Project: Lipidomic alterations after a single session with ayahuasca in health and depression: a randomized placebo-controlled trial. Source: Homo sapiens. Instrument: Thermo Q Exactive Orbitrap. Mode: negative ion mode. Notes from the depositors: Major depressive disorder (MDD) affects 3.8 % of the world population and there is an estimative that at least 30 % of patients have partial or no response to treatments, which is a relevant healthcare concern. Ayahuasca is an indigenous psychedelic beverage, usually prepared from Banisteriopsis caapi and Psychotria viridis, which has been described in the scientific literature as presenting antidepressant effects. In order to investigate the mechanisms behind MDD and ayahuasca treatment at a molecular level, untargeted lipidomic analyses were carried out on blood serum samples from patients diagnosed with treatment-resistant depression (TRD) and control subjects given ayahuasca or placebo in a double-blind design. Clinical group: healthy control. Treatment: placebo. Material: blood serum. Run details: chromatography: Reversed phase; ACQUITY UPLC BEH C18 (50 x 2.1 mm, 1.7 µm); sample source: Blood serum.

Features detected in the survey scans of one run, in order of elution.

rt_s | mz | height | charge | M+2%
572 | 155.1077 | 1.0e5 | - | -
572 | 189.9796 | 1.0e5 | - | -
573 | 301.0779 | 1.4e5 | - | -
573 | 361.1868 | 1.2e5 | - | -
573 | 276.9429 | 1.1e5 | - | -
573 | 371.2075 | 1.1e5 | - | -
573 | 223.0279 | 8.9e4 | - | -
574 | 137.0274 | 3.4e5 | - | -
574 | 741.2967 | 2.1e5 | - | -
574 | 537.3042 | 2.0e5 | - | -
574 | 449.0983 | 1.5e5 | - | -
574 | 173.0818 | 1.4e5 | - | -
574 | 209.0044 | 1.1e5 | - | -
574 | 275.1504 | 8.3e4 | - | -
574 | 141.0111 | 2.6e5 | - | -
574 | 363.2022 | 1.3e5 | - | -
574 | 141.0243 | 1.0e5 | - | -
574 | 301.9807 | 1.0e5 | - | -
574 | 146.9691 | 1.0e5 | - | -
574 | 503.2864 | 9.9e4 | - | -
574 | 545.2826 | 9.6e4 | - | -
575 | 231.0873 | 1.5e5 | - | -
575 | 428.9153 | 1.4e5 | - | -
575 | 225.1130 | 1.3e5 | - | -
575 | 159.1025 | 1.3e5 | - | -
576 | 216.9158 | 1.6e5 | - | -
576 | 433.3173 | 1.3e5 | - | -
576 | 204.0264 | 1.2e5 | - | -
576 | 407.2657 | 1.1e5 | - | -
576 | 490.8736 | 9.7e4 | - | -
577 | 269.0132 | 1.5e5 | - | -
577 | 686.5684 | 1.4e5 | - | -
577 | 761.5969 | 1.2e5 | - | -
577 | 562.2888 | 1.8e5 | - | -
577 | 257.1032 | 1.5e5 | - | -
577 | 213.0155 | 1.3e5 | - | -
577 | 545.0148 | 9.9e4 | - | -
577 | 209.9342 | 7.3e4 | - | -
578 | 227.1291 | 1.9e5 | - | -
578 | 123.9020 | 1.4e5 | - | -
578 | 285.2072 | 1.2e5 | - | -
578 | 393.1708 | 9.5e4 | - | -
579 | 283.1917 | 1.3e5 | - | -
579 | 183.0047 | 1.1e5 | - | -
579 | 633.3263 | 1.3e5 | - | -
579 | 413.2199 | 1.1e5 | - | -
579 | 375.2028 | 9.9e4 | - | -
579 | 122.0329 | 9.8e4 | - | -
580 | 137.0275 | 4.3e5 | - | -
580 | 141.0114 | 2.6e5 | - | -
580 | 360.0167 | 2.3e5 | - | -
580 | 217.1081 | 1.6e5 | - | -
580 | 614.9847 | 1.3e5 | - | -
580 | 140.9725 | 1.3e5 | - | -
580 | 327.2540 | 1.2e5 | - | -
580 | 681.3019 | 9.6e4 | - | -
581 | 224.9929 | 1.8e5 | - | -
581 | 209.9690 | 1.8e5 | - | -
581 | 743.2949 | 1.5e5 | - | -
581 | 200.1738 | 1.5e5 | - | -
581 | 201.0769 | 1.4e5 | - | -
581 | 765.3406 | 1.3e5 | - | -
581 | 100.9336 | 1.3e5 | - | -
581 | 854.5928 | 1.2e5 | - | -
581 | 419.2287 | 1.1e5 | - | -
581 | 156.0050 | 8.9e4 | - | -
582 | 313.9310 | 2.9e5 | - | -
582 | 377.0037 | 1.1e5 | - | -
582 | 453.3949 | 1.1e5 | - | -
582 | 471.2917 | 1.6e5 | - | -
582 | 361.0120 | 1.4e5 | - | -
582 | 778.5872 | 1.3e5 | - | -
583 | 359.2078 | 1.3e5 | - | -
583 | 459.2606 | 1.2e5 | - | -
583 | 182.9887 | 8.5e4 | - | -
584 | 532.9816 | 1.5e5 | - | -
584 | 407.2647 | 1.1e5 | - | -
584 | 378.9849 | 1.1e5 | - | -
584 | 441.0182 | 2.0e5 | - | -
584 | 216.9181 | 1.9e5 | - | -
584 | 278.0008 | 1.4e5 | - | -
584 | 363.0427 | 1.3e5 | - | -
584 | 461.2400 | 1.1e5 | - | -
584 | 147.9630 | 1.0e5 | - | -
584 | 305.1606 | 1.0e5 | - | -
584 | 241.1807 | 9.2e4 | - | -
584 | 516.9354 | 9.1e4 | - | -
585 | 113.0608 | 1.7e5 | - | -
585 | 217.0172 | 1.7e5 | - | -
585 | 248.0800 | 1.6e5 | - | -
585 | 408.8699 | 1.3e5 | - | -
585 | 457.2449 | 1.1e5 | - | -
585 | 317.1969 | 1.0e5 | - | -
585 | 345.2285 | 8.7e4 | - | -
586 | 241.1446 | 1.4e5 | - | -
586 | 445.2580 | 1.3e5 | - | -
586 | 192.1394 | 1.2e5 | - | -
586 | 194.9282 | 1.2e5 | - | -
586 | 189.9796 | 1.0e5 | - | -
586 | 215.1651 | 8.3e4 | - | -
587 | 336.9517 | 1.3e5 | - | -
587 | 644.3572 | 1.1e5 | - | -
587 | 197.9631 | 1.6e5 | - | -
587 | 148.9701 | 1.6e5 | - | -
587 | 280.9743 | 1.5e5 | - | -
587 | 431.0296 | 1.5e5 | - | -
587 | 711.3045 | 1.1e5 | - | -
587 | 213.0155 | 1.1e5 | - | -
587 | 245.1031 | 1.0e5 | - | -
588 | 442.9798 | 2.0e5 | - | -
588 | 245.9969 | 1.3e5 | - | -
588 | 257.0519 | 1.1e5 | - | -
588 | 299.1863 | 1.1e5 | - | -
589 | 336.9643 | 1.3e5 | - | -
589 | 303.1449 | 1.0e5 | - | -
590 | 331.1764 | 1.7e5 | - | -
590 | 364.8890 | 1.5e5 | - | -
590 | 588.3060 | 9.6e4 | - | -
590 | 448.3364 | 8.8e4 | - | -
590 | 369.3010 | 1.3e5 | - | -
590 | 116.9286 | 1.2e5 | - | -
590 | 661.5260 | 1.1e5 | - | -
590 | 251.1483 | 8.9e4 | - | -
591 | 173.0454 | 1.3e5 | - | -
591 | 301.9804 | 1.1e5 | - | -
591 | 659.3705 | 1.1e5 | - | -
591 | 257.2397 | 9.4e4 | - | -
592 | 690.3652 | 1.3e5 | - | -
592 | 127.0764 | 1.0e5 | - | -
592 | 252.9786 | 9.1e4 | - | -
593 | 375.2026 | 1.2e5 | - | -
593 | 126.9871 | 1.1e5 | - | -
593 | 537.3041 | 2.0e5 | - | -
593 | 686.5687 | 1.6e5 | - | -
593 | 333.1554 | 1.4e5 | - | -
593 | 155.1077 | 1.1e5 | - | -
593 | 761.5972 | 1.1e5 | - | -
593 | 433.2084 | 1.1e5 | - | -
593 | 183.0047 | 1.0e5 | - | -
594 | 353.3425 | 2.4e5 | - | -
594 | 393.1711 | 8.9e4 | - | -
595 | 445.2437 | 1.5e5 | - | -
595 | 453.3951 | 1.3e5 | - | -
595 | 140.9723 | 1.2e5 | - | -
595 | 112.0016 | 1.0e5 | - | -
595 | 279.0393 | 1.6e5 | - | -
595 | 162.0196 | 1.6e5 | - | -
596 | 465.3420 | 3.1e5 | - | -
596 | 343.1762 | 1.8e5 | - | -
596 | 509.3156 | 1.4e5 | - | -
596 | 474.8538 | 1.3e5 | - | -
596 | 221.9993 | 1.2e5 | - | -
597 | 137.0274 | 4.2e5 | - | -
597 | 676.2919 | 2.0e5 | - | -
597 | 558.3018 | 1.7e5 | - | -
597 | 742.2979 | 1.4e5 | - | -
597 | 681.3018 | 1.2e5 | - | -
597 | 354.3459 | 9.5e4 | - | -
598 | 257.1395 | 2.5e5 | - | -
598 | 125.0971 | 1.5e5 | - | -
598 | 603.3063 | 1.5e5 | - | -
598 | 169.0169 | 1.4e5 | - | -
598 | 448.9971 | 1.3e5 | - | -
599 | 407.2652 | 1.4e5 | - | -
599 | 225.1132 | 1.1e5 | - | -
599 | 298.2467 | 1.1e5 | - | -
600 | 217.0895 | 1.7e5 | - | -
600 | 327.2540 | 1.3e5 | - | -
600 | 478.9854 | 1.1e5 | - | -
600 | 551.3630 | 1.1e5 | - | -
600 | 345.2285 | 1.0e5 | - | -
600 | 369.3011 | 1.7e5 | - | -
601 | 653.5836 | 2.7e5 | - | -
601 | 229.1079 | 1.4e5 | - | -
601 | 361.1870 | 1.2e5 | - | -
601 | 268.9012 | 1.2e5 | - | -
602 | 677.6082 | 1.5e5 | - | -
602 | 359.2078 | 1.4e5 | - | -
602 | 854.5932 | 1.4e5 | - | -
602 | 419.2287 | 1.3e5 | - | -
602 | 312.8992 | 1.3e5 | - | -
603 | 202.9969 | 2.5e5 | - | -
603 | 300.2626 | 2.2e5 | - | -
603 | 243.1602 | 1.9e5 | - | -
603 | 271.2282 | 1.8e5 | - | -
603 | 364.8891 | 1.6e5 | - | -
603 | 415.1976 | 1.3e5 | - | -
603 | 391.3055 | 1.1e5 | - | -
603 | 156.0050 | 1.1e5 | - | -
603 | 465.2799 | 3.1e5 | - | -
603 | 168.0197 | 2.0e5 | - | -
603 | 375.2025 | 1.4e5 | - | -
603 | 465.3520 | 1.1e5 | - | -
604 | 412.9505 | 1.9e5 | - | -
604 | 264.9462 | 1.2e5 | - | -
605 | 227.1653 | 1.8e5 | - | -
605 | 215.1289 | 1.5e5 | - | -
605 | 659.5499 | 1.5e5 | - | -
606 | 621.5821 | 2.5e5 | - | -
606 | 227.1291 | 1.5e5 | - | -
606 | 301.1656 | 1.5e5 | - | -
606 | 200.1738 | 1.7e5 | - | -
606 | 445.2433 | 1.7e5 | - | -
606 | 241.1808 | 1.7e5 | - | -
607 | 550.5288 | 3.0e5 | - | -
607 | 828.2823 | 2.7e5 | 1 | -
607 | 403.1971 | 1.8e5 | - | -
607 | 453.3949 | 1.7e5 | - | -
608 | 561.3261 | 3.5e5 | - | -
608 | 409.4051 | 3.4e5 | - | -
608 | 495.3377 | 2.8e5 | - | -
608 | 257.1032 | 2.0e5 | - | -
608 | 285.2073 | 2.0e5 | - | -
608 | 469.3118 | 1.6e5 | - | -
608 | 269.0132 | 1.4e5 | - | -
608 | 490.2508 | 1.4e5 | - | -
608 | 141.0921 | 1.4e5 | - | -
608 | 380.0328 | 4.0e5 | - | -
608 | 437.0253 | 2.6e5 | - | -
608 | 804.2622 | 2.4e5 | - | -
608 | 449.0982 | 2.3e5 | - | -
608 | 377.0037 | 2.3e5 | - | -
608 | 563.2829 | 2.2e5 | - | -
608 | 762.5993 | 1.7e5 | - | -
608 | 646.3299 | 1.4e5 | - | -
609 | 259.1186 | 1.7e5 | - | -
609 | 837.3264 | 1.6e5 | - | -
609 | 766.3427 | 1.5e5 | - | -
610 | 711.3040 | 1.9e5 | - | -
610 | 101.0608 | 1.9e5 | - | -
610 | 149.0094 | 1.6e5 | - | -
610 | 100.9336 | 1.5e5 | - | -
610 | 879.2788 | 1.4e5 | - | -
610 | 124.8485 | 1.1e5 | - | -
611 | 228.0451 | 3.0e5 | - | -
611 | 819.3129 | 2.2e5 | - | -
611 | 202.9969 | 2.1e5 | - | -
611 | 364.8891 | 1.9e5 | - | -
611 | 750.3048 | 1.6e5 | - | -
611 | 141.0245 | 1.4e5 | - | -
611 | 209.9342 | 1.2e5 | - | -
611 | 421.2999 | 2.3e5 | - | -
611 | 371.1707 | 1.8e5 | - | -
611 | 391.3060 | 1.6e5 | - | -
611 | 354.0137 | 1.5e5 | - | -
611 | 347.1711 | 1.3e5 | - | -
612 | 287.0446 | 2.4e5 | - | -
612 | 407.2821 | 2.0e5 | - | -
612 | 257.0519 | 1.6e5 | - | -
612 | 465.5750 | 1.4e5 | - | -
613 | 447.3337 | 4.5e5 | - | -
613 | 401.2182 | 2.3e5 | - | -
613 | 487.2901 | 2.0e5 | - | -
613 | 403.2333 | 1.9e5 | - | -
613 | 276.9314 | 1.8e5 | - | -
614 | 396.8770 | 2.2e5 | - | -
614 | 268.9015 | 2.1e5 | - | -
614 | 378.0586 | 2.0e5 | - | -
614 | 241.1445 | 1.6e5 | - | -
614 | 501.4163 | 3.1e5 | - | -
614 | 431.0299 | 1.9e5 | - | -
615 | 357.1919 | 2.1e5 | - | -
615 | 407.2653 | 1.8e5 | - | -
616 | 417.3225 | 3.5e5 | - | -
616 | 538.3061 | 2.3e5 | - | -
616 | 471.2807 | 2.2e5 | - | -
616 | 311.2958 | 2.1e5 | - | -
616 | 317.1971 | 2.1e5 | - | -
616 | 464.0158 | 1.8e5 | - | -
616 | 361.1871 | 1.8e5 | - | -
616 | 287.9116 | 1.8e5 | - | -
616 | 500.9165 | 1.5e5 | - | -
616 | 465.0417 | 1.4e5 | - | -
616 | 141.0111 | 4.2e5 | - | -
616 | 201.0770 | 2.1e5 | - | -
616 | 168.0197 | 2.0e5 | - | -
616 | 209.9342 | 2.0e5 | - | -
616 | 665.6094 | 1.7e5 | - | -
616 | 252.9788 | 1.5e5 | - | -
616 | 345.2283 | 1.5e5 | - | -
617 | 465.2800 | 4.1e5 | - | -
617 | 318.0367 | 4.0e5 | - | -
617 | 389.0767 | 3.6e5 | - | -
617 | 769.3168 | 2.3e5 | - | -
618 | 423.4209 | 3.9e5 | - | -
618 | 537.3126 | 3.2e5 | - | -
618 | 711.3042 | 2.8e5 | - | -
618 | 259.1553 | 2.6e5 | - | -
618 | 299.1497 | 2.3e5 | - | -
618 | 403.1970 | 2.2e5 | - | -
618 | 457.9990 | 2.1e5 | - | -
618 | 316.9244 | 1.9e5 | - | -
618 | 534.8212 | 1.8e5 | - | -
618 | 401.9999 | 1.5e5 | - | -
618 | 255.1240 | 1.8e5 | - | -
619 | 359.1712 | 2.7e5 | - | -
619 | 512.8558 | 2.3e5 | - | -
619 | 354.9255 | 1.8e5 | - | -
620 | 300.9122 | 2.7e5 | - | -
620 | 415.2338 | 2.5e5 | - | -
620 | 478.9856 | 2.2e5 | - | -
620 | 469.3112 | 2.2e5 | - | -
620 | 242.1762 | 2.1e5 | - | -
620 | 536.3885 | 2.0e5 | - | -
620 | 445.2434 | 1.9e5 | - | -
620 | 259.1187 | 1.9e5 | - | -
621 | 375.2937 | 3.2e5 | - | -
621 | 401.2183 | 2.8e5 | - | -
621 | 435.8611 | 2.5e5 | - | -
621 | 572.8231 | 2.3e5 | - | -
621 | 492.9621 | 2.1e5 | - | -
621 | 366.2703 | 2.0e5 | - | -
621 | 353.9295 | 3.6e5 | - | -
621 | 216.9889 | 2.9e5 | - | -
621 | 744.2961 | 2.5e5 | - | -
621 | 269.0132 | 2.5e5 | - | -
621 | 391.3160 | 2.2e5 | - | -
621 | 156.9984 | 2.1e5 | - | -
621 | 363.0423 | 1.7e5 | - | -
622 | 408.8699 | 4.4e5 | - | -
622 | 235.9536 | 3.1e5 | - | -
622 | 331.1400 | 2.8e5 | - | -
622 | 257.1397 | 2.3e5 | - | -
622 | 113.0609 | 2.1e5 | - | -
622 | 203.9827 | 2.1e5 | - | -
622 | 283.1917 | 2.0e5 | - | -
622 | 303.1451 | 1.9e5 | - | -
622 | 333.1556 | 1.5e5 | - | -
623 | 597.2174 | 2.2e5 | - | -
623 | 616.2714 | 4.0e5 | - | -
623 | 200.9452 | 2.5e5 | - | -
623 | 602.3104 | 2.3e5 | - | -
623 | 483.0017 | 2.2e5 | - | -
623 | 331.1763 | 2.0e5 | - | -
624 | 643.3555 | 4.5e5 | - | -
624 | 802.2648 | 4.3e5 | - | -
624 | 294.8885 | 3.1e5 | - | -
624 | 290.8836 | 2.9e5 | - | -
624 | 330.9471 | 2.6e5 | - | -
624 | 241.1447 | 1.5e5 | - | -
625 | 480.3254 | 4.1e5 | - | -
625 | 332.8840 | 3.4e5 | - | -
625 | 547.2613 | 3.2e5 | - | -
625 | 430.8361 | 2.4e5 | - | -
625 | 224.0234 | 2.3e5 | - | -
625 | 187.0975 | 2.0e5 | - | -
625 | 275.9713 | 2.0e5 | - | -
625 | 168.0197 | 1.5e5 | - | -
626 | 742.2985 | 4.4e5 | - | -
626 | 375.8944 | 4.4e5 | - | -
626 | 209.0044 | 3.4e5 | - | -
626 | 769.3164 | 3.3e5 | - | -
626 | 572.8230 | 2.8e5 | - | -
626 | 228.2050 | 2.4e5 | - | -
626 | 387.2028 | 2.3e5 | - | -
626 | 156.9441 | 3.7e5 | - | -
626 | 766.3427 | 3.2e5 | - | -
626 | 544.2310 | 2.8e5 | - | -
626 | 767.2864 | 2.7e5 | - | -
626 | 537.2921 | 2.4e5 | - | -
626 | 140.9723 | 2.4e5 | - | -
626 | 617.2683 | 2.3e5 | - | -
626 | 418.9549 | 2.2e5 | - | -
627 | 285.0263 | 3.2e5 | - | -
627 | 304.9643 | 3.0e5 | - | -
627 | 235.9536 | 3.0e5 | - | -
627 | 495.3387 | 3.0e5 | - | -
627 | 536.3887 | 2.2e5 | - | -
627 | 371.1708 | 2.1e5 | - | -
627 | 215.0102 | 1.9e5 | - | -
627 | 144.1110 | 1.8e5 | - | -
628 | 141.0113 | 4.1e5 | - | -
628 | 695.6296 | 3.4e5 | - | -
628 | 468.8367 | 3.2e5 | - | -
628 | 252.9788 | 2.3e5 | - | -
628 | 271.1190 | 2.2e5 | - | -
628 | 676.2926 | 4.0e5 | - | -
628 | 621.2078 | 3.9e5 | - | -
628 | 196.9943 | 3.8e5 | - | -
628 | 766.2880 | 3.8e5 | - | -
628 | 269.2123 | 3.3e5 | - | -
628 | 357.1922 | 2.9e5 | - | -
628 | 415.8873 | 2.7e5 | - | -
628 | 494.8279 | 2.5e5 | - | -
628 | 151.0400 | 2.4e5 | - | -
629 | 803.2624 | 4.7e5 | - | -
629 | 819.3133 | 4.1e5 | - | -
629 | 663.6297 | 4.1e5 | - | -
629 | 396.8764 | 3.9e5 | - | -
629 | 765.3408 | 3.7e5 | - | -
629 | 496.8906 | 3.6e5 | - | -
629 | 314.9157 | 3.5e5 | - | -
629 | 314.9806 | 3.2e5 | - | -
629 | 338.9136 | 3.1e5 | - | -
629 | 471.2807 | 2.9e5 | - | -
629 | 369.3012 | 2.9e5 | - | -
630 | 256.9461 | 4.5e5 | - | -
630 | 315.9274 | 4.4e5 | - | -
630 | 585.3314 | 4.0e5 | - | -
630 | 684.5977 | 3.8e5 | - | -
